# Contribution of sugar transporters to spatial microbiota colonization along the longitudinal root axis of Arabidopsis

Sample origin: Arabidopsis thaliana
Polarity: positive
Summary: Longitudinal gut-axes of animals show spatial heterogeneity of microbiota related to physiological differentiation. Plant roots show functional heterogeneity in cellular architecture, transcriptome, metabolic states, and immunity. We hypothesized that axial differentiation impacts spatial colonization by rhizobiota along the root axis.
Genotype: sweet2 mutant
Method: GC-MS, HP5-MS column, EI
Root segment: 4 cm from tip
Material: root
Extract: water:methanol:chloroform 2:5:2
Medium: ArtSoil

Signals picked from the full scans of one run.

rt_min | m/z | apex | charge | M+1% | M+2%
7.13 | 66.0 | 4.0e4 | - | - | -
7.13 | 118.0 | 3.4e4 | - | - | -
7.13 | 116.0 | 2.9e4 | - | - | -
7.13 | 61.0 | 2.6e4 | 1 | 6 | -
7.13 | 144.0 | 2.3e4 | - | - | -
7.13 | 71.1 | 2.2e4 | - | - | -
7.13 | 188.0 | 1.7e4 | - | - | -
7.13 | 176.0 | 1.5e4 | - | - | -
7.13 | 99.1 | 1.3e4 | - | - | -
7.13 | 85.1 | 1.2e4 | - | - | -
7.13 | 175.0 | 2.7e4 | - | - | -
7.13 | 158.0 | 1.6e4 | - | - | -
7.15 | 355.1 | 3.0e4 | 1 | 34 | 23
7.15 | 267.0 | 2.4e4 | 1 | 27 | 19
7.16 | 155.0 | 6.3e4 | 1 | 16 | 8
7.16 | 81.0 | 1.3e4 | 1 | 11 | 18
7.17 | 113.1 | 1.1e4 | - | - | -
7.21 | 71.1 | 2.3e4 | - | - | -
7.27 | 86.1 | 2.1e4 | - | - | -
7.39 | 117.0 | 1.1e4 | - | - | -
7.39 | 187.1 | 1.7e4 | 1 | 15 | 7
7.46 | 180.1 | 3.0e4 | 1 | 15 | 5
7.52 | 281.0 | 1.4e5 | 1 | 28 | 18
7.52 | 73.1 | 7.2e4 | - | - | -
7.52 | 369.1 | 5.0e4 | 1 | 38 | 24
7.52 | 207.0 | 1.7e4 | 1 | 23 | 14
7.52 | 265.0 | 1.5e4 | - | - | -
7.52 | 86.1 | 1.3e4 | - | - | -
7.56 | 241.0 | 4.4e4 | 1 | 18 | 9
7.64 | 184.0 | 1.6e4 | 1 | 11 | 5
7.67 | 132.1 | 3.9e5 | 1 | 12 | 6
7.67 | 73.1 | 2.7e5 | 1 | 11 | -
7.67 | 89.0 | 5.6e4 | 1 | 11 | 6
7.67 | 103.0 | 1.2e4 | - | - | -
7.67 | 102.0 | 1.1e4 | - | - | -
7.69 | 211.0 | 1.3e4 | 1 | 18 | 11
7.73 | 71.1 | 6.9e4 | - | - | -
7.73 | 85.1 | 4.5e4 | 1 | 10 | -
7.73 | 170.2 | 1.1e4 | 1 | 16 | -
7.73 | 70.1 | 1.5e4 | - | - | -
7.92 | 73.1 | 2.0e5 | 1 | 10 | -
7.92 | 134.0 | 7.6e4 | 1 | 12 | 24
7.92 | 110.0 | 6.8e4 | 1 | 5 | -
7.92 | 77.0 | 5.3e4 | - | - | -
7.92 | 228.1 | 2.4e5 | 1 | 13 | 5
7.92 | 184.0 | 1.1e5 | 1 | 12 | 4
7.92 | 72.1 | 1.1e4 | - | - | -
7.93 | 117.0 | 1.4e4 | - | - | -
7.93 | 215.1 | 1.2e4 | 1 | 19 | 8
7.96 | 281.0 | 5.4e4 | 1 | 30 | 18
7.96 | 369.1 | 1.7e4 | - | - | -
7.99 | 144.1 | 1.0e5 | 1 | 12 | 7
7.99 | 218.1 | 2.2e4 | 1 | 23 | 10
8.03 | 169.0 | 1.6e4 | 1 | 21 | 7
8.08 | 169.0 | 1.8e4 | 1 | 14 | 6
8.16 | 281.0 | 1.2e5 | 1 | 30 | 19
8.16 | 73.1 | 7.0e4 | - | - | -
8.16 | 369.1 | 4.1e4 | 1 | 37 | 24
8.16 | 207.0 | 1.7e4 | 1 | 22 | -
8.16 | 265.0 | 1.3e4 | 1 | 24 | 24
8.17 | 171.0 | 6.7e4 | 1 | 18 | 14
8.17 | 189.1 | 4.5e4 | 1 | 19 | 15
8.17 | 99.0 | 1.4e4 | - | - | -
8.27 | 73.1 | 1.0e5 | 1 | 10 | -
8.27 | 117.1 | 5.4e4 | 1 | 12 | 10
8.27 | 116.0 | 2.5e4 | - | - | -
8.27 | 103.0 | 1.4e4 | 1 | 13 | -
8.28 | 131.1 | 7.2e4 | 1 | 13 | 11
8.32 | 179.0 | 1.0e5 | 1 | 15 | 5
8.32 | 105.0 | 5.5e4 | 1 | 11 | -
8.32 | 135.0 | 5.3e4 | 1 | 16 | 5
8.32 | 77.0 | 3.8e4 | - | - | -
8.42 | 175.1 | 2.2e5 | 1 | 15 | 1
8.42 | 190.1 | 4.0e4 | 1 | 17 | 2
8.45 | 85.1 | 1.1e4 | - | - | -
8.46 | 201.1 | 3.1e4 | 1 | 16 | 5
8.46 | 117.0 | 2.4e4 | 1 | 12 | -
8.50 | 131.0 | 3.1e4 | - | - | -
8.52 | 84.1 | 2.3e4 | - | - | -
8.57 | 100.0 | 5.4e4 | 1 | 14 | 10
8.57 | 86.0 | 4.5e4 | - | - | -
8.57 | 133.0 | 2.0e4 | - | - | -
8.57 | 130.0 | 1.5e4 | - | - | -
8.57 | 174.1 | 4.6e5 | 1 | 19 | 8
8.57 | 73.0 | 1.1e5 | 1 | 10 | -
8.57 | 262.1 | 1.5e4 | 1 | 29 | 14
8.62 | 158.1 | 3.4e4 | 1 | 15 | 5
8.64 | 71.1 | 2.0e4 | - | - | -
8.64 | 85.1 | 1.6e4 | - | - | -
8.65 | 87.0 | 1.7e4 | - | - | -
8.65 | 103.0 | 5.8e4 | - | - | -
8.65 | 218.1 | 2.9e4 | 1 | 26 | 11
8.65 | 204.1 | 1.1e4 | - | - | -
8.65 | 73.1 | 1.4e6 | 1 | 9 | 8
8.65 | 147.1 | 4.1e5 | 1 | 17 | 11
8.65 | 133.0 | 3.5e5 | 1 | 17 | -
8.65 | 205.1 | 1.5e5 | 1 | 22 | -
8.65 | 117.0 | 6.7e4 | 1 | 15 | -
8.65 | 77.0 | 5.8e4 | - | - | -
8.65 | 115.0 | 5.4e4 | - | - | -
